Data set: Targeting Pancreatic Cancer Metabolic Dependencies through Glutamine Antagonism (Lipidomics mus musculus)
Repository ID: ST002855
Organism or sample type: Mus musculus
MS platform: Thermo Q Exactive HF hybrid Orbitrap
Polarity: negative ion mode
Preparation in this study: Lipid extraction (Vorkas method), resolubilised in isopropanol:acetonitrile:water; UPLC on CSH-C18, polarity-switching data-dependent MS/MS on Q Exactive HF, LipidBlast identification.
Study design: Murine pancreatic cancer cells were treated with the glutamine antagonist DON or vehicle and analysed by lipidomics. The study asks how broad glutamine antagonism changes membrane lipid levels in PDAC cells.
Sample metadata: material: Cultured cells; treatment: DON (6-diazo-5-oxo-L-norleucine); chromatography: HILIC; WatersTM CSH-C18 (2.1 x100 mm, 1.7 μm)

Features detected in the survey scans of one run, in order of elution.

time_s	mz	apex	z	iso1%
740	647.4663	1.2e4	1	41
740	974.5662	1.0e4	1	43
740	958.5082	9.9e3	1	83
740	850.4908	9.2e3	-	-
740	969.5433	8.9e3	1	53
740	860.5199	7.6e3	-	-
740	876.5056	7.3e3	-	-
740	1051.5452	7.1e3	-	-
740	890.5142	6.8e3	-	-
740	1042.5541	6.5e3	-	-
740	1024.5263	6.1e3	1	54
740	1116.5580	5.9e3	1	82
740	816.1709	5.2e3	-	-
741	808.5117	1.2e4	1	61
741	798.5663	8.3e3	1	52
741	816.1611	7.3e3	-	-
742	651.9125	6.4e3	-	-
742	772.5501	6.0e3	1	57
744	943.5537	7.5e3	-	-
744	870.5272	6.9e3	1	56
746	553.8751	5.6e4	1	19
746	812.5813	1.4e4	1	41
746	655.9437	1.4e4	-	-
746	553.9115	1.3e4	-	-
746	469.8538	1.2e4	-	-
746	539.8595	1.2e4	-	-
746	422.9317	1.2e4	-	-
746	734.5138	1.1e4	1	43
746	551.8799	9.9e3	-	-
749	948.5955	1.4e4	1	48
749	738.5088	1.4e4	1	51
749	899.5653	1.2e4	1	57
749	934.5802	1.1e4	1	70
749	393.2942	7.8e3	-	-
749	836.5460	7.5e3	1	45
749	842.5482	7.1e3	-	-
749	834.5275	7.0e3	1	66
750	776.5460	5.7e4	-	-
750	812.5457	3.9e4	1	51
750	852.5766	2.2e4	1	62
750	869.5672	7.5e3	1	47
750	1022.5559	5.7e3	1	46
750	1016.5832	5.6e3	1	67
751	766.5166	1.8e4	-	-
751	793.5704	1.3e4	-	-
751	954.5699	1.1e4	1	46
751	929.5751	1.0e4	-	-
751	848.5208	9.5e3	1	42
753	788.5819	1.1e4	1	56
753	796.5119	8.7e3	1	63
753	851.6220	5.7e3	-	-
754	746.5141	2.3e4	1	58
754	775.5978	5.6e3	-	-
755	953.5758	1.2e4	-	-
755	930.5798	9.5e3	1	54
755	834.5635	8.8e3	1	30
755	906.5342	7.1e3	-	-
755	971.5470	5.4e3	-	-
757	831.5854	4.5e4	1	52
757	766.5721	3.2e4	1	44
757	739.5536	3.1e4	1	48
757	913.5880	2.7e4	1	51
757	778.5614	2.7e4	1	50
757	689.5606	2.3e4	1	43
757	618.5217	2.3e4	1	41
757	927.6042	2.0e4	1	57
757	821.5567	1.8e4	1	45
757	801.5453	1.5e4	-	-
757	995.5913	1.2e4	1	63
757	775.5503	9.3e3	-	-
757	889.5444	7.3e3	1	32
757	824.5305	7.3e3	1	53
757	921.5876	6.8e3	-	-
757	1063.5816	5.2e3	-	-
758	534.4891	4.1e4	1	38
758	892.6083	2.9e4	1	62
758	694.4724	2.2e4	1	55
758	800.5458	1.0e4	-	-
758	626.5003	9.9e3	1	36
758	610.5054	9.9e3	1	45
758	393.2955	8.9e3	-	-
758	823.5265	8.3e3	-	-
758	903.5595	7.6e3	-	-
758	905.5301	6.7e3	-	-
758	916.5652	6.3e3	-	-
759	1009.6075	6.3e3	-	-
760	673.4819	4.1e4	1	46
760	897.5872	1.3e4	-	-
760	782.5912	5.8e3	1	54
760	755.4854	5.4e3	-	-
762	744.5642	2.7e4	1	41
762	698.5583	2.3e4	1	50
762	838.5975	1.7e4	1	53
762	826.5669	9.2e3	-	-
762	854.5230	7.6e3	1	48
763	746.5352	5.6e4	1	45
763	840.5828	1.6e4	1	44
763	850.5197	5.1e3	-	-
764	768.5168	9.1e3	1	52
766	968.2259	8.8e3	1	90
766	761.5348	8.6e3	-	-
766	798.5665	7.0e3	1	75
766	1034.5558	6.5e3	1	52
767	850.6187	1.2e4	1	68
767	980.5833	1.1e4	-	-
767	742.5399	6.4e3	-	-
767	877.5100	6.2e3	-	-
768	688.4931	5.2e4	1	44
768	898.5799	3.9e4	1	52
768	819.5518	2.4e4	-	-
768	794.5300	6.9e3	-	-
768	770.4965	6.4e3	1	57
768	870.5485	5.2e3	-	-
770	792.5330	1.8e4	-	-
770	966.5675	1.6e4	1	56
770	708.4983	1.2e4	1	34
770	1049.5733	5.5e3	-	-
771	804.5174	1.2e4	1	39
773	800.5823	2.8e4	1	51
773	958.5169	5.1e3	2	99
775	874.5968	1.3e4	1	39
776	772.5508	1.8e4	1	46
777	774.5666	4.1e4	1	47
777	820.5123	1.9e4	1	45
777	760.5507	8.2e3	-	-
779	699.4979	4.1e4	1	40
779	875.5666	3.4e4	1	56
779	672.4982	9.1e3	1	39
779	1006.5988	6.9e3	-	-
779	902.5167	6.1e3	1	83
779	796.4677	5.6e3	-	-
780	828.5771	3.7e4	1	49
780	924.5960	2.2e4	1	62
780	910.5803	2.0e4	1	47
780	805.5806	1.6e4	1	24
780	818.5490	1.3e4	-	-
780	845.5671	1.2e4	1	45
780	992.5832	8.6e3	-	-
780	830.5332	7.2e3	1	67
780	789.5852	6.1e3	-	-
781	830.5539	7.8e3	1	45
781	816.5397	5.7e3	-	-
781	900.5516	5.5e3	-	-
781	824.5824	5.3e3	1	50
783	775.5977	3.7e4	1	50
783	570.4659	3.5e4	1	40
783	594.5106	2.5e4	1	42
783	580.4948	1.2e4	-	-
783	734.5347	1.2e4	1	55
783	443.9725	8.0e3	-	-
783	927.5713	5.7e3	1	57
783	774.5296	5.7e3	-	-
783	534.4891	5.5e3	-	-
783	761.5821	5.2e3	-	-
784	900.6344	1.4e4	1	55
784	788.5821	1.4e4	-	-
784	847.5710	1.3e4	-	-
784	689.4960	9.5e3	-	-
784	777.5041	8.5e3	-	-
784	734.5141	7.0e3	-	-
784	995.5859	6.0e3	1	92
784	946.5023	5.3e3	-	-
785	1051.5724	5.6e4	1	55
785	796.5116	5.4e4	1	52
785	945.5246	5.0e4	1	48
785	972.5439	4.3e4	1	53
785	826.5975	3.5e4	1	54
785	799.4861	1.9e4	1	44
785	772.4672	1.8e4	1	52
785	878.5154	1.7e4	1	37
785	1133.5750	1.5e4	1	74
785	1027.5282	1.4e4	1	75
785	1054.5475	1.4e4	1	58
785	1045.5557	1.2e4	1	52
785	782.4959	1.2e4	1	37
785	985.5352	1.0e4	-	-
785	864.4987	1.0e4	-	-
785	1030.5022	9.9e3	-	-
785	888.0308	8.9e3	-	-
785	1109.5296	7.2e3	-	-
785	1201.5626	5.6e3	-	-
785	590.9887	5.6e3	-	-
786	790.5609	5.5e4	1	49
786	836.5819	3.1e4	1	48
786	1037.5564	2.9e4	1	61
786	955.5530	2.4e4	1	51
786	1119.5597	1.7e4	1	54
786	1007.5155	1.7e4	1	51
786	932.6006	1.5e4	1	82
786	918.5851	1.3e4	1	56
786	853.5728	9.3e3	-	-
786	826.5534	8.8e3	1	47
786	1127.5580	7.6e3	-	-
786	733.5395	5.4e3	-	-
786	1000.5860	5.4e3	-	-
788	1259.8008	8.0e3	-	-
788	660.4980	7.9e3	-	-
788	698.5137	7.4e3	1	66
788	776.5443	6.3e3	-	-
790	849.5021	2.5e4	1	49
790	822.4831	2.2e4	1	47
790	928.5306	1.8e4	1	44
790	832.5117	1.3e4	1	60
790	854.5933	1.2e4	1	53
790	914.5145	1.1e4	1	48
790	996.5174	8.6e3	-	-
790	827.5203	8.5e3	-	-
790	696.4981	8.3e3	-	-
790	859.5721	7.6e3	1	63
790	884.4738	6.9e3	-	-
790	931.5054	5.9e3	-	-
791	866.5927	4.0e4	1	57
791	553.8751	4.0e4	-	-
791	800.5817	3.9e4	1	49
791	688.4927	2.3e4	-	-
791	837.5505	1.9e4	-	-
791	850.6190	8.9e3	1	56
791	904.4862	6.9e3	-	-
791	907.4602	5.9e3	-	-
793	570.5105	4.9e4	1	36
793	556.4946	2.1e4	1	44
793	510.4889	9.1e3	-	-
793	1233.7839	5.3e3	-	-
794	875.5663	5.0e4	1	57
794	710.5135	3.3e4	1	38
794	862.5974	2.4e4	-	-
794	958.6160	1.8e4	1	63
794	884.5642	8.9e3	-	-
794	879.5871	7.0e3	-	-
795	838.5604	5.4e4	1	46
795	790.5399	3.7e4	1	46
795	777.5406	1.4e4	1	53
795	944.6011	1.2e4	1	57
795	860.5437	1.2e4	-	-
795	852.5710	9.7e3	-	-
795	924.5563	7.1e3	-	-
797	353.3423	4.5e4	1	20
797	961.6111	4.2e4	1	42
797	760.5501	3.4e4	1	50
797	869.5790	3.3e4	1	35
797	856.5686	2.8e4	1	42
797	896.5991	2.7e4	1	55
797	975.6265	2.6e4	1	60
797	737.5834	1.8e4	-	-
797	947.5960	1.8e4	1	43
797	812.5464	1.8e4	-	-
797	842.5555	1.7e4	1	43
797	796.5987	1.6e4	-	-
797	849.5658	1.6e4	-	-
797	951.5818	1.2e4	-	-
797	865.5926	1.1e4	-	-
797	855.5638	9.4e3	-	-
797	938.5721	8.9e3	-	-
797	1057.6292	8.6e3	-	-
797	964.5872	7.2e3	-	-
798	810.5661	4.4e4	-	-
798	726.5215	3.0e4	1	30
798	736.5292	2.8e4	-	-
798	804.4723	2.6e4	-	-
798	910.5199	2.3e4	-	-
798	906.5848	2.2e4	1	73
798	814.5005	2.0e4	-	-
798	892.5686	1.6e4	-	-
798	827.5559	1.5e4	-	-
798	1043.6141	1.4e4	-	-
798	914.5721	1.2e4	-	-
798	820.6078	1.0e4	-	-
798	469.3180	8.5e3	-	-
798	955.5934	8.1e3	-	-
798	539.3371	6.8e3	-	-
798	882.5841	6.7e3	-	-
798	378.1534	6.1e3	-	-
799	832.5690	5.4e4	1	55
799	818.5523	3.9e4	1	56
799	828.5770	3.7e4	1	41
799	831.4911	3.2e4	1	37
799	924.5951	2.6e4	1	50
799	910.5803	2.0e4	1	47
799	900.5548	1.9e4	1	61
799	800.5381	1.4e4	-	-
799	754.5441	1.1e4	-	-
799	889.5552	9.5e3	-	-
799	686.5133	7.4e3	-	-
799	441.2872	5.9e3	-	-
799	649.5530	5.8e3	-	-
801	886.5790	4.4e4	1	42
801	807.5510	3.0e4	1	43
801	872.5635	2.7e4	1	42
801	780.5320	2.1e4	1	36
801	954.5660	1.2e4	1	42
801	862.5341	1.0e4	-	-
801	463.3458	1.0e4	-	-
801	968.5824	8.9e3	-	-
801	730.5398	7.0e3	-	-
801	740.4470	5.8e3	-	-
801	696.4265	5.8e3	-	-
801	695.3125	5.2e3	-	-
802	931.5529	4.5e4	1	45
802	1095.5590	2.2e4	1	59
802	1109.5746	2.1e4	1	64
802	1021.5549	1.9e4	1	54
802	862.5632	1.6e4	-	-
802	1030.5470	1.5e4	-	-
802	737.5331	9.6e3	-	-
802	962.5393	8.8e3	-	-
802	351.1446	7.3e3	-	-
803	696.4979	4.8e4	1	55
803	1013.5560	4.1e4	1	51
803	1003.5273	2.1e4	1	65
803	393.2940	1.9e4	-	-
803	983.5167	1.7e4	1	46
803	1006.5014	1.2e4	-	-
803	789.5846	8.5e3	-	-
803	798.5654	8.4e3	-	-
805	801.5853	2.6e4	-	-
805	836.5809	2.0e4	-	-
805	892.6098	1.0e4	-	-
805	786.5665	8.5e3	-	-
805	918.5853	8.3e3	-	-
805	846.6237	8.2e3	-	-
805	569.2297	7.1e3	-	-
805	391.1499	6.0e3	-	-
805	489.3008	5.8e3	-	-
805	702.5088	5.6e3	-	-
806	873.5868	3.1e4	1	66
806	854.5323	2.8e4	1	63
806	932.6006	1.2e4	1	60
806	840.5152	9.6e3	-	-
806	377.1580	9.1e3	-	-
806	360.1872	7.7e3	-	-
806	826.5539	7.2e3	-	-
806	593.1610	7.0e3	-	-
806	857.5071	6.5e3	-	-
806	396.1459	6.0e3	-	-
806	523.2562	5.8e3	-	-
807	854.5924	4.6e4	-	-
807	875.5657	3.2e4	-	-
807	950.6112	2.0e4	-	-
807	822.5273	1.3e4	-	-
807	1000.8310	7.7e3	-	-
807	422.2134	7.3e3	-	-
808	568.4944	4.8e4	-	-
808	912.5954	3.6e4	1	28
808	876.6132	3.1e4	-	-
808	898.5798	2.3e4	1	46
808	806.5478	2.0e4	-	-
808	522.4887	2.0e4	-	-
808	912.5565	1.6e4	-	-
808	1008.5748	1.5e4	-	-
808	916.5436	1.3e4	-	-
808	902.5283	1.1e4	-	-
808	536.5044	1.1e4	-	-
808	820.5241	9.5e3	-	-
808	407.1871	9.2e3	-	-
808	401.1428	7.4e3	-	-
810	886.5128	4.9e4	-	-
810	702.5447	4.4e4	1	55
810	940.5876	4.2e4	1	55
810	926.5720	4.0e4	1	48
810	722.5135	4.0e4	-	-
810	834.5400	3.9e4	1	43
810	411.1414	3.6e4	-	-
810	861.5605	3.4e4	-	-
810	856.5689	2.1e4	-	-
810	760.5503	2.0e4	-	-
810	934.5709	2.0e4	-	-
810	814.5281	1.8e4	-	-
810	972.8006	1.5e4	1	62
810	776.1996	1.2e4	-	-
810	880.6076	1.2e4	-	-
810	994.5588	1.2e4	-	-
810	929.5466	9.5e3	-	-
810	609.4557	6.4e3	-	-
811	868.4854	5.2e4	1	65
811	974.5329	3.6e4	1	45
811	878.5135	3.4e4	-	-
811	906.5152	2.1e4	-	-
811	561.3032	2.0e4	-	-
811	788.9440	2.0e4	-	-
811	466.3019	1.3e4	-	-
811	453.3040	9.7e3	-	-
811	950.4878	9.1e3	-	-
811	534.2838	8.6e3	-	-
811	395.1244	7.6e3	-	-
811	405.9773	6.9e3	-	-
811	375.9847	6.5e3	-	-
813	724.5296	3.2e4	-	-
813	393.2935	2.9e4	-	-
813	683.5033	6.6e3	-	-
814	911.5745	2.3e4	-	-
814	445.2212	1.7e4	-	-
814	872.5882	1.0e4	-	-
814	412.1450	9.7e3	-	-
814	554.3699	8.8e3	-	-
814	521.0823	7.2e3	-	-
814	481.2092	6.8e3	-	-
816	413.1434	4.6e4	-	-
816	699.5164	4.2e4	-	-
816	832.5047	2.0e4	-	-
816	606.3238	1.3e4	-	-
